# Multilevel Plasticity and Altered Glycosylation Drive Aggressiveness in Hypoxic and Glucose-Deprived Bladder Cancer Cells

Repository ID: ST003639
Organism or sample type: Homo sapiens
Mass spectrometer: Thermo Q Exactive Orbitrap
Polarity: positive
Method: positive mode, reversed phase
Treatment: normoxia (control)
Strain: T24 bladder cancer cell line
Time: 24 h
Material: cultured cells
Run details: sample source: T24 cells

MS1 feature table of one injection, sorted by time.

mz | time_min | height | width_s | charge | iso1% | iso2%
296.965 | 0.65 | 1.1e5 | 5 | - | - | -
113.040 | 0.65 | 1.1e5 | 5 | - | - | -
232.923 | 0.65 | 1.0e5 | 5 | - | - | -
91.543 | 0.65 | 9.8e4 | 5 | - | - | -
135.981 | 0.65 | 9.8e4 | 5 | - | - | -
102.510 | 0.65 | 8.6e4 | 5 | - | - | -
169.046 | 0.65 | 7.1e4 | 7 | - | - | -
215.993 | 0.67 | 3.0e5 | 7 | - | - | -
167.963 | 0.67 | 3.0e5 | 5 | - | - | -
107.960 | 0.67 | 2.7e5 | 5 | - | - | -
194.975 | 0.67 | 2.4e5 | 5 | - | - | -
94.546 | 0.67 | 2.1e5 | 7 | - | - | -
169.960 | 0.67 | 1.8e5 | 5 | - | - | -
117.103 | 0.67 | 7.7e4 | 18 | - | - | -
139.094 | 0.67 | 6.1e4 | 9 | - | - | -
189.135 | 0.69 | 2.5e5 | 8 | - | - | -
189.173 | 0.69 | 7.1e4 | 5 | - | - | -
272.944 | 0.71 | 3.2e5 | 5 | - | - | -
101.004 | 0.71 | 2.1e5 | 7 | - | - | -
170.092 | 0.71 | 1.1e5 | 18 | - | - | -
215.125 | 0.71 | 6.3e4 | 5 | - | - | -
197.101 | 0.73 | 3.2e5 | 5 | - | - | -
239.162 | 0.73 | 2.9e5 | 8 | - | - | -
169.095 | 0.73 | 2.4e5 | 5 | - | - | -
157.083 | 0.73 | 2.3e5 | 7 | - | - | -
185.115 | 0.73 | 2.1e5 | 7 | - | - | -
191.104 | 0.73 | 1.8e5 | 7 | - | - | -
129.053 | 0.73 | 1.5e5 | 8 | - | - | -
237.146 | 0.73 | 1.3e5 | 5 | - | - | -
171.100 | 0.73 | 1.2e5 | 11 | - | - | -
178.059 | 0.73 | 1.2e5 | 5 | - | - | -
183.063 | 0.73 | 9.8e4 | 5 | - | - | -
150.089 | 0.73 | 7.1e4 | 5 | - | - | -
533.454 | 0.73 | 6.9e4 | 5 | - | - | -
207.099 | 0.73 | 4.4e4 | 5 | - | - | -
233.021 | 0.76 | 3.2e5 | 7 | - | - | -
257.042 | 0.76 | 2.6e5 | 5 | - | - | -
213.075 | 0.76 | 2.4e5 | 7 | - | - | -
219.083 | 0.76 | 2.2e5 | 5 | - | - | -
125.021 | 0.76 | 1.0e5 | 5 | - | - | -
122.071 | 0.78 | 3.0e5 | 8 | - | - | -
198.876 | 0.78 | 1.7e5 | 5 | - | - | -
177.025 | 0.80 | 3.2e5 | 5 | - | - | -
150.112 | 0.80 | 3.0e5 | 11 | - | - | -
82.946 | 0.80 | 2.8e5 | 6 | - | - | -
399.144 | 0.80 | 2.3e5 | 4 | - | - | -
138.068 | 0.80 | 1.7e5 | 8 | - | - | -
182.902 | 0.80 | 1.1e5 | 5 | - | - | -
171.017 | 0.82 | 2.3e5 | 6 | - | - | -
324.059 | 0.82 | 1.8e5 | 8 | - | - | -
223.075 | 0.82 | 1.5e5 | 10 | - | - | -
346.039 | 0.82 | 9.4e4 | 11 | - | - | -
117.068 | 0.84 | 3.4e5 | 6 | - | - | -
686.096 | 0.84 | 2.7e5 | 4 | - | - | -
278.881 | 0.84 | 2.1e5 | 10 | - | - | -
263.146 | 0.84 | 1.6e5 | 8 | - | - | -
262.907 | 0.84 | 1.5e5 | 11 | - | - | -
294.854 | 0.84 | 1.5e5 | 9 | - | - | -
156.042 | 0.84 | 1.1e5 | 8 | - | - | -
153.055 | 0.84 | 7.3e4 | 10 | - | - | -
176.894 | 0.84 | 6.8e4 | 8 | - | - | -
74.069 | 0.84 | 6.1e4 | 6 | - | - | -
144.102 | 0.86 | 3.2e5 | 9 | - | - | -
325.043 | 0.86 | 2.9e5 | 6 | - | - | -
128.071 | 0.86 | 2.2e5 | 6 | - | - | -
392.033 | 0.86 | 2.1e5 | 4 | - | - | -
362.999 | 0.86 | 1.9e5 | 5 | - | - | -
88.040 | 0.86 | 9.6e4 | 6 | - | - | -
139.075 | 0.86 | 7.8e4 | 18 | - | - | -
408.007 | 0.88 | 2.4e5 | 5 | - | - | -
170.117 | 0.88 | 2.3e5 | 6 | - | - | -
137.052 | 0.88 | 1.2e5 | 10 | - | - | -
151.062 | 0.88 | 1.1e5 | 5 | - | - | -
217.105 | 0.90 | 2.5e5 | 9 | - | - | -
128.144 | 0.90 | 2.4e5 | 5 | - | - | -
136.112 | 0.90 | 2.2e5 | 13 | - | - | -
137.115 | 0.90 | 9.2e4 | 19 | - | - | -
116.038 | 0.93 | 2.7e5 | 11 | - | - | -
115.076 | 0.93 | 2.7e5 | 402 | - | - | -
229.907 | 0.93 | 2.2e5 | 9 | - | - | -
232.154 | 0.93 | 1.7e5 | 6 | - | - | -
163.956 | 0.93 | 9.9e4 | 10 | - | - | -
173.957 | 0.93 | 9.4e4 | 16 | - | - | -
83.061 | 0.93 | 9.2e4 | 9 | - | - | -
195.123 | 0.93 | 7.6e4 | 5 | - | - | -
130.933 | 0.95 | 3.1e5 | 25 | - | - | -
115.958 | 0.95 | 2.8e5 | 16 | - | - | -
291.907 | 0.95 | 2.7e5 | 8 | - | - | -
192.933 | 0.95 | 2.5e5 | 26 | - | - | -
205.029 | 0.95 | 2.5e5 | 8 | - | - | -
230.984 | 0.95 | 2.2e5 | 8 | - | - | -
171.959 | 0.95 | 2.1e5 | 18 | - | - | -
99.013 | 0.95 | 1.3e5 | 10 | - | - | -
132.930 | 0.95 | 1.2e5 | 30 | - | - | -
275.934 | 0.95 | 1.2e5 | 6 | - | - | -
117.955 | 0.95 | 1.2e5 | 12 | - | - | -
165.034 | 0.95 | 1.1e5 | 8 | - | - | -
272.862 | 0.95 | 1.0e5 | 6 | - | - | -
130.159 | 0.95 | 8.7e4 | 13 | - | - | -
251.889 | 0.95 | 8.4e4 | 6 | - | - | -
303.005 | 0.95 | 6.8e4 | 5 | - | - | -
143.004 | 0.95 | 5.5e4 | 10 | - | - | -
273.167 | 0.95 | 5.5e4 | 16 | - | - | -
195.061 | 0.95 | 5.4e4 | 7 | - | - | -
195.968 | 0.97 | 3.0e5 | 22 | - | - | -
218.984 | 0.97 | 2.9e5 | 13 | - | - | -
136.931 | 0.97 | 2.3e5 | 23 | - | - | -
211.941 | 0.97 | 2.1e5 | 25 | - | - | -
141.006 | 0.97 | 1.6e5 | 18 | - | - | -
125.039 | 0.97 | 1.3e5 | 10 | - | - | -
203.007 | 0.97 | 1.3e5 | 12 | - | - | -
233.960 | 0.97 | 1.2e5 | 13 | - | - | -
136.035 | 0.97 | 1.0e5 | 13 | - | - | -
191.935 | 0.97 | 9.6e4 | 20 | - | - | -
136.005 | 0.97 | 7.7e4 | 6 | - | - | -
222.012 | 0.97 | 7.0e4 | 10 | - | - | -
172.112 | 0.97 | 4.7e4 | 14 | - | - | -
135.003 | 0.99 | 2.2e5 | 9 | - | - | -
99.014 | 0.99 | 2.2e5 | 7 | - | - | -
145.990 | 0.99 | 2.2e5 | 12 | - | - | -
156.024 | 0.99 | 1.5e5 | 10 | - | - | -
227.011 | 0.99 | 1.5e5 | 9 | - | - | -
211.039 | 0.99 | 1.4e5 | 9 | - | - | -
173.985 | 0.99 | 1.2e5 | 26 | - | - | -
169.006 | 0.99 | 1.2e5 | 8 | - | - | -
126.983 | 0.99 | 1.2e5 | 12 | - | - | -
110.522 | 0.99 | 1.1e5 | 9 | - | - | -
170.961 | 0.99 | 9.9e4 | 18 | - | - | -
86.026 | 0.99 | 9.7e4 | 16 | - | - | -
188.023 | 0.99 | 9.7e4 | 10 | - | - | -
190.990 | 0.99 | 8.4e4 | 10 | - | - | -
90.009 | 0.99 | 7.7e4 | 6 | - | - | -
135.023 | 0.99 | 7.4e4 | 8 | - | - | -
210.944 | 0.99 | 7.1e4 | 17 | - | - | -
157.990 | 0.99 | 6.8e4 | 5 | - | - | -
170.012 | 1.01 | 2.3e5 | 9 | - | - | -
115.963 | 1.01 | 8.1e4 | 9 | - | - | -
229.975 | 1.01 | 6.4e4 | 5 | - | - | -
111.040 | 1.01 | 6.3e4 | 6 | - | - | -
157.055 | 1.01 | 6.3e4 | 8 | - | - | -
199.130 | 1.01 | 6.0e4 | 17 | - | - | -
113.959 | 1.01 | 6.0e4 | 7 | - | - | -
94.046 | 1.03 | 2.5e5 | 12 | - | - | -
97.992 | 1.03 | 2.4e5 | 13 | - | - | -
153.993 | 1.03 | 2.1e5 | 12 | - | - | -
109.522 | 1.03 | 1.9e5 | 12 | - | - | -
157.083 | 1.03 | 1.7e5 | 19 | - | - | -
93.013 | 1.03 | 1.7e5 | 20 | - | - | -
116.029 | 1.03 | 1.5e5 | 13 | - | - | -
152.995 | 1.03 | 1.2e5 | 12 | - | - | -
104.964 | 1.03 | 1.2e5 | 20 | - | - | -
191.104 | 1.03 | 6.2e4 | 10 | - | - | -
149.019 | 1.03 | 5.7e4 | 9 | - | - | -
225.110 | 1.03 | 5.7e4 | 8 | - | - | -
83.039 | 1.03 | 5.6e4 | 12 | - | - | -
97.515 | 1.06 | 2.5e5 | 14 | - | - | -
151.937 | 1.06 | 1.9e5 | 27 | - | - | -
185.115 | 1.06 | 1.0e5 | 22 | - | - | -
223.039 | 1.06 | 1.0e5 | 18 | - | - | -
299.914 | 1.06 | 9.3e4 | 16 | - | - | -
87.005 | 1.06 | 8.0e4 | 14 | - | - | -
139.531 | 1.06 | 7.3e4 | 14 | - | - | -
251.034 | 1.06 | 7.1e4 | 14 | - | - | -
114.961 | 1.06 | 5.0e4 | 7 | - | - | -
99.014 | 1.08 | 3.0e5 | 8 | - | - | -
88.510 | 1.08 | 1.2e5 | 17 | - | - | -
219.948 | 1.08 | 1.1e5 | 14 | - | - | -
149.953 | 1.08 | 1.0e5 | 60 | - | - | -
77.999 | 1.08 | 7.1e4 | 13 | - | - | -
154.978 | 1.08 | 6.9e4 | 8 | - | - | -
104.111 | 1.08 | 5.9e4 | 8 | - | - | -
153.033 | 1.08 | 5.0e4 | 9 | - | - | -
129.935 | 1.10 | 9.3e4 | 29 | - | - | -
104.009 | 1.10 | 6.4e4 | 12 | - | - | -
151.950 | 1.10 | 5.9e4 | 10 | - | - | -
171.099 | 1.10 | 5.8e4 | 8 | - | - | -
224.948 | 1.12 | 2.8e5 | 17 | - | - | -
162.993 | 1.12 | 1.6e5 | 17 | - | - | -
186.009 | 1.12 | 1.5e5 | 12 | - | - | -
257.042 | 1.12 | 1.3e5 | 22 | - | - | -
116.986 | 1.12 | 1.3e5 | 25 | - | - | -
175.942 | 1.12 | 8.5e4 | 7 | - | - | -
103.017 | 1.12 | 6.2e4 | 14 | - | - | -
218.051 | 1.12 | 5.5e4 | 16 | - | - | -
177.007 | 1.12 | 4.9e4 | 10 | - | - | -
170.981 | 1.14 | 1.1e5 | 12 | - | - | -
117.991 | 1.14 | 8.2e4 | 20 | - | - | -
122.020 | 1.17 | 2.4e5 | 18 | - | - | -
141.964 | 1.17 | 1.1e5 | 13 | - | - | -
130.017 | 1.17 | 1.1e5 | 89 | - | - | -
148.943 | 1.17 | 7.9e4 | 21 | - | - | -
279.987 | 1.17 | 5.7e4 | 8 | - | - | -
129.951 | 1.19 | 1.7e5 | 17 | - | - | -
186.993 | 1.19 | 1.5e5 | 14 | - | - | -
238.928 | 1.19 | 7.2e4 | 7 | - | - | -
141.913 | 1.19 | 7.1e4 | 38 | - | - | -
159.117 | 1.19 | 7.0e4 | 38 | - | - | -
293.855 | 1.19 | 5.7e4 | 8 | - | - | -
127.112 | 1.21 | 3.3e5 | 394 | - | - | -
131.967 | 1.21 | 1.4e5 | 44 | - | - | -
275.889 | 1.21 | 1.2e5 | 8 | - | - | -
294.863 | 1.21 | 1.2e5 | 11 | - | - | -
220.182 | 1.21 | 1.1e5 | 466 | - | - | -
287.889 | 1.21 | 1.0e5 | 8 | - | - | -
252.980 | 1.21 | 8.6e4 | 11 | - | - | -
143.143 | 1.21 | 6.5e4 | 33 | - | - | -
155.003 | 1.21 | 6.3e4 | 8 | - | - | -
163.977 | 1.21 | 6.3e4 | 7 | - | - | -
260.925 | 1.21 | 6.2e4 | 8 | - | - | -
96.972 | 1.21 | 5.9e4 | 13 | - | - | -
233.011 | 1.23 | 3.0e5 | 10 | - | - | -
154.942 | 1.23 | 2.7e5 | 23 | - | - | -
112.956 | 1.23 | 2.7e5 | 49 | - | - | -
142.959 | 1.23 | 2.4e5 | 179 | - | - | -
89.940 | 1.23 | 2.3e5 | 10 | - | - | -
113.060 | 1.23 | 1.7e5 | 410 | - | - | -
97.008 | 1.23 | 1.6e5 | 12 | - | - | -
208.944 | 1.23 | 1.6e5 | 13 | - | - | -
105.935 | 1.23 | 1.4e5 | 13 | - | - | -
146.982 | 1.23 | 1.3e5 | 43 | - | - | -
222.018 | 1.23 | 1.3e5 | 11 | - | - | -
157.974 | 1.23 | 1.2e5 | 74 | - | - | -
95.086 | 1.23 | 1.2e5 | 53 | - | - | -
156.966 | 1.23 | 1.0e5 | 45 | - | - | -
83.050 | 1.23 | 1.0e5 | 104 | - | - | -
108.959 | 1.23 | 9.4e4 | 31 | - | - | -
176.973 | 1.23 | 8.0e4 | 16 | - | - | -
117.091 | 1.23 | 7.0e4 | 23 | - | - | -
164.079 | 1.23 | 6.4e4 | 9 | - | - | -
120.981 | 1.23 | 6.3e4 | 5 | - | - | -
237.908 | 1.23 | 6.3e4 | 5 | - | - | -
258.886 | 1.23 | 5.1e4 | 7 | - | - | -
87.045 | 1.25 | 2.5e5 | 49 | - | - | -
179.107 | 1.25 | 2.3e5 | 49 | - | - | -
137.132 | 1.25 | 2.2e5 | 366 | - | - | -
157.122 | 1.25 | 2.1e5 | 352 | - | - | -
135.945 | 1.25 | 2.0e5 | 10 | - | - | -
118.943 | 1.25 | 2.0e5 | 9 | - | - | -
85.065 | 1.25 | 1.8e5 | 70 | - | - | -
177.127 | 1.25 | 1.7e5 | 66 | - | - | -
136.016 | 1.25 | 1.7e5 | 30 | - | - | -
145.122 | 1.25 | 1.6e5 | 64 | - | - | -
75.081 | 1.25 | 1.3e5 | 29 | - | - | -
297.082 | 1.25 | 1.3e5 | 17 | - | - | -
89.060 | 1.25 | 1.3e5 | 48 | - | - | -
129.128 | 1.25 | 1.2e5 | 43 | - | - | -
445.120 | 1.25 | 9.9e4 | 122 | - | - | -
115.112 | 1.25 | 9.8e4 | 36 | - | - | -
98.976 | 1.25 | 9.7e4 | 57 | - | - | -
195.174 | 1.25 | 8.8e4 | 125 | - | - | -
74.097 | 1.25 | 8.6e4 | 18 | - | - | -
81.071 | 1.27 | 2.8e5 | 66 | - | - | -
90.948 | 1.27 | 2.7e5 | 29 | - | - | -
146.997 | 1.27 | 2.7e5 | 8 | - | - | -
153.127 | 1.27 | 2.4e5 | 406 | - | - | -
111.117 | 1.27 | 2.3e5 | 322 | - | - | -
221.154 | 1.27 | 1.8e5 | 127 | - | - | -
371.101 | 1.27 | 1.8e5 | 34 | - | - | -
133.101 | 1.27 | 1.7e5 | 30 | - | - | -
72.082 | 1.27 | 1.7e5 | 5 | - | - | -
265.023 | 1.27 | 1.4e5 | 20 | - | - | -
205.195 | 1.27 | 1.3e5 | 400 | - | - | -
223.064 | 1.27 | 1.1e5 | 27 | - | - | -
235.169 | 1.27 | 9.9e4 | 106 | - | - | -
271.263 | 1.27 | 9.0e4 | 30 | - | - | -
91.055 | 1.27 | 8.8e4 | 151 | - | - | -
153.055 | 1.27 | 8.3e4 | 38 | - | - | -
97.102 | 1.27 | 6.5e4 | 17 | - | - | -
137.051 | 1.29 | 3.3e5 | 4 | - | - | -
139.050 | 1.29 | 3.0e5 | 4 | - | - | -
188.023 | 1.29 | 2.5e5 | 9 | - | - | -
202.988 | 1.29 | 2.4e5 | 8 | - | - | -
241.155 | 1.29 | 1.4e5 | 18 | - | - | -
97.029 | 1.29 | 1.3e5 | 8 | - | - | -
229.975 | 1.29 | 1.3e5 | 12 | - | - | -
184.988 | 1.29 | 1.2e5 | 6 | - | - | -
137.039 | 1.29 | 1.2e5 | 10 | - | - | -
135.003 | 1.29 | 1.2e5 | 5 | - | - | -
137.029 | 1.29 | 1.0e5 | 9 | - | - | -
202.029 | 1.29 | 1.0e5 | 13 | - | - | -
258.110 | 1.29 | 9.6e4 | 6 | - | - | -
129.054 | 1.29 | 6.9e4 | 32 | - | - | -
193.159 | 1.29 | 6.6e4 | 48 | - | - | -
127.021 | 1.29 | 6.3e4 | 51 | - | - | -
344.059 | 1.32 | 2.2e5 | 6 | - | - | -
211.039 | 1.32 | 2.0e5 | 6 | - | - | -
189.521 | 1.32 | 1.9e5 | 5 | - | - | -
146.039 | 1.32 | 1.1e5 | 6 | - | - | -
375.996 | 1.32 | 1.1e5 | 5 | - | - | -
268.140 | 1.34 | 1.7e5 | 6 | - | - | -
331.915 | 1.34 | 7.3e4 | 5 | - | - | -
512.476 | 1.36 | 7.4e4 | 34 | - | - | -
136.084 | 1.36 | 5.5e4 | 8 | - | - | -
87.005 | 1.38 | 1.2e5 | 36 | - | - | -
129.055 | 1.38 | 7.0e4 | 48 | - | - | -
120.981 | 1.38 | 5.4e4 | 18 | - | - | -
129.020 | 1.40 | 7.7e4 | 35 | - | - | -
174.985 | 1.40 | 6.6e4 | 17 | - | - | -
88.024 | 1.40 | 5.8e4 | 17 | - | - | -
247.206 | 1.40 | 4.6e4 | 5 | - | - | -
170.092 | 1.42 | 1.1e5 | 5 | - | - | -
122.068 | 1.42 | 9.4e4 | 141 | - | - | -
105.034 | 1.42 | 6.4e4 | 10 | - | - | -
249.185 | 1.42 | 6.0e4 | 44 | - | - | -
232.027 | 1.45 | 2.6e5 | 8 | - | - | -
216.054 | 1.45 | 1.9e5 | 6 | - | - | -
410.254 | 1.45 | 1.0e5 | 8 | - | - | -
223.919 | 1.45 | 6.4e4 | 17 | - | - | -
162.055 | 1.45 | 5.6e4 | 13 | - | - | -
80.025 | 1.45 | 5.2e4 | 9 | - | - | -
213.980 | 1.47 | 2.8e5 | 8 | - | - | -
99.014 | 1.47 | 2.3e5 | 10 | - | - | -
205.064 | 1.47 | 1.8e5 | 5 | - | - | -
198.007 | 1.47 | 1.5e5 | 6 | - | - | -
141.964 | 1.47 | 1.0e5 | 8 | - | - | -
83.086 | 1.47 | 8.3e4 | 160 | - | - | -
176.972 | 1.47 | 8.1e4 | 29 | - | - | -
156.981 | 1.47 | 7.2e4 | 5 | - | - | -
162.100 | 1.47 | 6.5e4 | 51 | - | - | -
170.096 | 1.47 | 6.5e4 | 55 | - | - | -
78.998 | 1.47 | 6.3e4 | 18 | - | - | -
98.516 | 1.47 | 5.7e4 | 23 | - | - | -
119.988 | 1.47 | 4.7e4 | 9 | - | - | -
183.138 | 1.49 | 6.3e4 | 22 | - | - | -
181.159 | 1.49 | 6.0e4 | 23 | - | - | -
155.143 | 1.49 | 4.6e4 | 14 | - | - | -
100.025 | 1.51 | 2.3e5 | 189 | - | - | -
90.009 | 1.51 | 1.2e5 | 13 | - | - | -
222.019 | 1.51 | 1.0e5 | 35 | - | - | -
145.966 | 1.51 | 1.0e5 | 62 | - | - | -
164.126 | 1.51 | 6.1e4 | 13 | - | - | -
179.118 | 1.53 | 1.4e5 | 16 | - | - | -
113.960 | 1.53 | 1.0e5 | 29 | - | - | -
161.039 | 1.53 | 6.4e4 | 29 | - | - | -
142.004 | 1.53 | 6.2e4 | 29 | - | - | -
177.102 | 1.55 | 1.1e5 | 12 | - | - | -
113.933 | 1.55 | 9.8e4 | 22 | - | - | -
150.055 | 1.58 | 2.7e5 | 4 | - | - | -
221.092 | 1.58 | 2.6e5 | 5 | - | - | -
148.018 | 1.58 | 1.6e5 | 147 | - | - | -
275.889 | 1.58 | 9.1e4 | 35 | - | - | -
215.164 | 1.58 | 7.7e4 | 60 | - | - | -
310.176 | 1.58 | 5.3e4 | 12 | - | - | -
162.058 | 1.60 | 3.3e5 | 5 | - | - | -
195.065 | 1.60 | 2.8e5 | 437 | - | - | -
135.981 | 1.60 | 1.2e5 | 22 | - | - | -
164.107 | 1.60 | 1.1e5 | 25 | - | - | -
237.908 | 1.60 | 6.5e4 | 27 | - | - | -
141.006 | 1.60 | 5.4e4 | 17 | - | - | -
232.928 | 1.60 | 5.2e4 | 8 | - | - | -
160.076 | 1.62 | 1.4e5 | 5 | - | - | -
141.965 | 1.62 | 9.7e4 | 287 | - | - | -
150.091 | 1.62 | 6.3e4 | 16 | - | - | -
80.025 | 1.62 | 6.0e4 | 16 | - | - | -
226.954 | 1.62 | 5.3e4 | 12 | - | - | -
224.927 | 1.62 | 5.1e4 | 8 | - | - | -
102.022 | 1.62 | 5.0e4 | 17 | - | - | -
173.078 | 1.64 | 1.6e5 | 8 | - | - | -
176.032 | 1.64 | 1.5e5 | 10 | - | - | -
113.960 | 1.64 | 1.3e5 | 29 | - | - | -
294.863 | 1.64 | 6.7e4 | 31 | - | - | -
140.115 | 1.64 | 6.2e4 | 58 | - | - | -
151.097 | 1.66 | 8.8e4 | 14 | - | - | -
281.165 | 1.66 | 6.3e4 | 66 | - | - | -
109.023 | 1.69 | 1.2e5 | 17 | - | - | -
139.021 | 1.69 | 8.4e4 | 26 | - | - | -
109.011 | 1.69 | 5.7e4 | 26 | - | - | -
462.146 | 1.71 | 8.3e4 | 60 | - | - | -
244.947 | 1.71 | 6.9e4 | 27 | - | - | -
167.982 | 1.71 | 6.4e4 | 18 | - | - | -
261.888 | 1.71 | 6.2e4 | 14 | - | - | -
247.206 | 1.71 | 4.6e4 | 10 | - | - | -
250.039 | 1.73 | 2.7e5 | 4 | - | - | -
105.034 | 1.73 | 7.0e4 | 18 | - | - | -
173.957 | 1.73 | 6.9e4 | 21 | - | - | -
195.925 | 1.73 | 6.5e4 | 21 | - | - | -
136.076 | 1.75 | 2.7e5 | 10 | - | - | -
192.066 | 1.75 | 2.4e5 | 5 | - | - | -
258.886 | 1.75 | 8.0e4 | 25 | - | - | -
93.070 | 1.75 | 7.9e4 | 79 | - | - | -
141.127 | 1.75 | 6.6e4 | 84 | - | - | -
178.946 | 1.75 | 6.3e4 | 23 | - | - | -
107.071 | 1.75 | 6.0e4 | 16 | - | - | -
191.024 | 1.75 | 6.0e4 | 35 | - | - | -
143.126 | 1.75 | 5.8e4 | 17 | - | - | -
100.084 | 1.75 | 5.7e4 | 12 | - | - | -
150.951 | 1.75 | 5.0e4 | 13 | - | - | -
243.183 | 1.77 | 2.3e5 | 9 | - | - | -
113.970 | 1.77 | 1.1e5 | 27 | - | - | -
160.987 | 1.77 | 8.0e4 | 25 | - | - | -
195.123 | 1.79 | 2.4e5 | 9 | - | - | -
109.023 | 1.79 | 1.7e5 | 7 | - | - | -
113.996 | 1.79 | 1.4e5 | 29 | - | - | -
157.083 | 1.79 | 9.7e4 | 38 | - | - | -
325.921 | 1.79 | 6.2e4 | 14 | - | - | -
83.039 | 1.79 | 6.0e4 | 26 | - | - | -
138.028 | 1.81 | 6.2e4 | 36 | - | - | -
117.091 | 1.81 | 5.6e4 | 20 | - | - | -
318.886 | 1.81 | 5.3e4 | 22 | - | - | -
212.000 | 1.81 | 5.2e4 | 6 | - | - | -
